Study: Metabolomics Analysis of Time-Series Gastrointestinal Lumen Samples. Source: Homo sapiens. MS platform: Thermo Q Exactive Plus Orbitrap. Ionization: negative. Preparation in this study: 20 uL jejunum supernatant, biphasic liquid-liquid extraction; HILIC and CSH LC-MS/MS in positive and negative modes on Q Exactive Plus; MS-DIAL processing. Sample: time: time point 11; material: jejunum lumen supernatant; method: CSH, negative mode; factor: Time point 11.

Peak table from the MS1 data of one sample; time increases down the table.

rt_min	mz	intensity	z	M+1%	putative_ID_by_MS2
0.82	154.9456	2.6e6	-	-
0.83	212.1302	1.2e6	-	-
0.86	232.9232	1.3e6	-	-
0.89	325.1827	2.5e6	1	21
0.89	208.9332	1.4e6	-	-
0.90	154.9456	2.3e6	-	-
0.92	478.2917	1.2e6	1	25
0.92	212.1329	1.1e6	-	-
0.98	154.9456	2.5e6	-	-
1.01	483.2706	7.0e6	1	23	LPG 16:0, C22H45O9P [M-H]-
1.01	212.1292	1.3e6	-	-
1.04	713.3495	1.1e7	1	37
1.04	678.3760	5.7e6	-	-
1.05	212.1327	1.0e6	-	-
1.05	176.9476	1.0e6	-	-
1.07	737.3940	4.0e7	1	38
1.07	677.3726	1.6e7	-	-
1.07	723.3783	3.7e6	1	42
1.07	679.3787	1.5e6	-	-
1.07	740.3680	1.3e6	-	-
1.07	333.2267	2.4e6	1	17
1.08	154.9456	2.1e6	-	-
1.08	573.3255	2.0e6	1	29
1.09	549.2813	1.3e6	1	31
1.10	212.0166	1.3e6	1	11
1.11	225.1845	1.1e6	1	20
1.13	154.9456	2.6e6	-	-
1.16	578.3438	1.5e7	1	34
1.17	564.3282	1.4e6	1	26	LPC 18:2, C26H50NO7P [M+HCOO]-
1.17	212.1326	1.1e6	-	-
1.18	476.2760	6.5e6	1	25	LPE 18:2, C23H44NO7P [M-H]-
1.19	154.9456	2.7e6	-	-
1.23	141.0152	3.8e6	-	-
1.23	208.9333	1.3e6	-	-
1.24	154.9456	2.6e6	-	-
1.27	464.2760	7.0e6	1	27	LPE 17:1, C22H44NO7P [M-H]-
1.27	367.2423	1.1e6	-	-
1.28	154.9456	2.5e6	-	-
1.28	554.3439	2.4e6	1	31
1.28	212.0191	1.0e6	-	-
1.32	232.9232	1.2e6	-	-
1.38	299.2002	1.5e7	1	22
1.38	395.1875	1.2e6	1	20
1.39	575.3412	2.9e7	1	31
1.39	551.2969	1.9e7	1	30
1.39	301.2158	5.9e6	1	22
1.39	515.3201	5.0e6	1	33
1.39	561.3254	3.1e6	1	34
1.39	578.3157	1.8e6	1	36
1.39	212.0143	1.1e6	-	-
1.39	239.2002	1.9e6	1	19
1.40	212.1307	1.4e6	-	-
1.41	554.3437	3.4e7	1	30	C26H53NO9P-
1.41	739.4097	4.7e6	1	43
1.41	489.2754	1.8e6	1	34
1.41	679.3885	1.8e6	1	40
1.42	540.3284	2.5e6	1	32
1.42	580.3595	1.7e6	1	28
1.44	452.2762	8.4e6	1	24	LPE 16:0, C21H44NO7P [M-H]-
1.44	471.3304	1.3e6	1	29
1.46	373.2033	1.3e6	1	21
1.47	277.2159	5.8e7	1	19
1.47	359.2188	1.2e6	1	20
1.49	212.0171	1.3e6	-	-
1.50	227.2002	9.2e6	1	15
1.50	575.3413	4.3e6	1	31
1.50	551.2970	3.9e6	1	31
1.52	232.9233	1.2e6	-	-
1.53	154.9456	2.6e6	-	-
1.54	208.9333	1.2e6	-	-
1.55	428.3150	1.4e6	1	28
1.55	739.4098	1.2e6	1	40
1.56	313.2159	7.1e6	1	24
1.57	580.3597	7.3e6	1	30	C28H55NO9P-
1.58	478.2918	2.0e6	1	27	LPE 18:1, C23H46NO7P [M-H]-
1.59	327.2314	1.4e7	1	25	C22H31O2-
1.62	141.0152	3.9e6	-	-
1.62	154.9457	2.5e6	-	-
1.67	313.2160	5.5e6	1	21
1.68	212.0196	1.0e6	-	-
1.74	253.2160	2.6e7	1	17
1.75	301.2159	1.3e6	1	24
1.76	568.3596	5.0e6	1	33
1.76	154.9456	2.6e6	-	-
1.76	241.2159	2.4e6	1	17
1.79	382.2946	1.7e6	1	23
1.79	358.2503	1.3e6	1	21
1.80	303.2315	4.3e7	1	22	C20H31O2-
1.80	385.2343	1.3e6	1	25
1.82	212.1273	1.1e6	-	-
1.85	141.0152	4.1e6	-	-
1.86	577.3571	5.6e6	1	32
1.86	553.3126	4.6e6	1	32
1.86	154.9456	2.6e6	-	-
1.90	241.2159	6.7e6	1	16
1.92	559.4706	1.4e7	1	36
1.92	361.2344	1.1e7	1	21
1.92	375.2190	8.9e6	1	25
1.92	581.4526	4.8e6	1	36	C36H62NaO4-
1.92	301.2158	2.4e6	1	21
1.92	379.2100	2.1e6	1	22
1.92	347.2185	1.9e6	1	20
1.92	611.5050	1.6e6	-	-
1.93	279.2314	6.4e8	1	20
1.94	443.2371	1.2e6	-	-
1.94	453.1959	1.1e6	1	32
1.96	141.0152	4.1e6	-	-
2.00	154.9457	2.3e6	-	-
2.00	329.2472	1.8e6	1	27
2.02	212.0184	1.2e6	1	10
2.03	154.9457	2.5e6	-	-
2.05	208.9333	1.3e6	-	-
2.08	389.2449	1.1e6	1	18
2.09	267.2318	6.8e6	1	19
2.09	413.2892	2.2e6	1	25
2.14	232.9233	1.4e6	-	-
2.16	212.1283	1.2e6	1	12
2.17	172.9563	3.9e6	-	-	C7H3Cl2O-
2.17	154.9457	2.8e6	-	-
2.18	582.3755	6.1e6	1	32	LPC 18:0, C26H54NO7P [M+CH3COO]-
2.22	480.3076	3.2e6	1	25
2.23	305.2473	1.2e7	1	21
2.23	406.3206	1.5e6	1	20
2.26	212.0155	1.2e6	-	-
2.33	258.2504	3.4e7	1	17
2.33	514.4899	1.2e6	1	28
2.33	587.5056	1.1e6	1	44
2.34	255.2317	5.6e8	1	17
2.34	511.4709	8.9e6	1	32
2.34	351.2193	7.5e6	1	21
2.34	533.4529	2.7e6	1	34
2.34	355.2106	1.7e6	1	21
2.34	301.2370	1.1e6	-	-
2.35	337.2346	1.1e7	1	18
2.35	323.2188	1.8e6	1	12	C17H32NaO4-
2.35	212.1275	1.1e6	-	-
2.36	212.0180	1.5e6	-	-
2.37	305.2471	1.1e6	1	28
2.37	255.3107	1.0e6	-	-
2.38	212.1332	1.1e6	-	-
2.43	141.0152	4.7e6	-	-
2.44	154.9457	2.5e6	-	-
2.48	232.9234	1.3e6	-	-
2.52	389.2893	3.8e6	1	20
2.52	367.2422	1.8e6	1	23
2.52	365.2448	1.4e6	1	25
2.54	381.2258	1.9e6	-	-
2.55	667.4872	1.0e6	1	37
2.55	377.2348	1.3e7	1	22
2.56	363.2502	1.7e7	1	21
2.56	613.5209	1.9e6	1	48
2.56	212.0178	1.5e6	-	-
2.57	281.2472	1.5e9	1	20
2.57	563.5021	4.6e7	1	40	C36H67O4-
2.57	585.4842	1.1e7	1	39	C36H66NaO4-
2.57	327.2525	2.1e6	-	-	C19H35O4-
2.57	317.2234	1.6e6	-	-
2.57	279.9532	1.4e6	-	-
2.57	282.5501	1.4e6	-	-
2.57	349.2345	2.7e6	1	26
2.57	282.3394	1.6e6	-	-
2.57	304.2119	1.1e6	-	-
2.59	212.1303	1.4e6	-	-
2.61	339.2312	7.8e6	1	25
2.61	154.9457	1.6e6	-	-
2.61	212.0152	1.3e6	1	11
2.66	154.9457	2.2e6	-	-
2.66	172.9563	3.3e6	-	-	C7H3Cl2O-
2.67	269.2475	2.0e6	1	19
2.69	154.9457	2.3e6	-	-
2.71	401.2891	1.2e6	1	26
2.72	415.3049	1.0e7	1	23
2.72	141.0153	4.6e6	-	-
2.72	391.2608	4.1e6	1	24
2.72	212.0166	1.3e6	1	10
2.72	303.2317	1.4e6	1	24
2.73	212.0785	2.7e6	-	-
2.76	212.0827	2.6e6	1	8
2.77	212.0642	2.1e6	-	-
2.77	465.3023	3.9e7	1	29
2.79	307.2630	2.1e6	1	20
2.81	591.3882	3.4e6	1	38	C34H55O8-
2.83	141.0154	4.2e6	-	-
2.83	415.3050	3.1e6	1	25
2.84	269.2475	3.5e7	1	18
2.84	351.2502	1.3e6	1	18
2.85	212.0164	1.3e6	-	-
2.87	154.9457	2.3e6	-	-
2.90	141.0152	4.6e6	-	-
2.90	154.9459	2.1e6	-	-
2.92	208.9334	1.2e6	-	-
2.95	403.3048	3.2e6	1	27
2.95	379.2605	1.1e6	1	19
2.96	232.9233	1.5e6	-	-
2.98	154.9457	2.2e6	-	-
2.99	141.0152	4.7e6	-	-
3.02	295.2629	2.0e6	1	21
3.05	403.3046	2.2e8	1	25
3.05	389.2892	2.8e7	1	23
3.05	386.2893	1.0e6	1	22
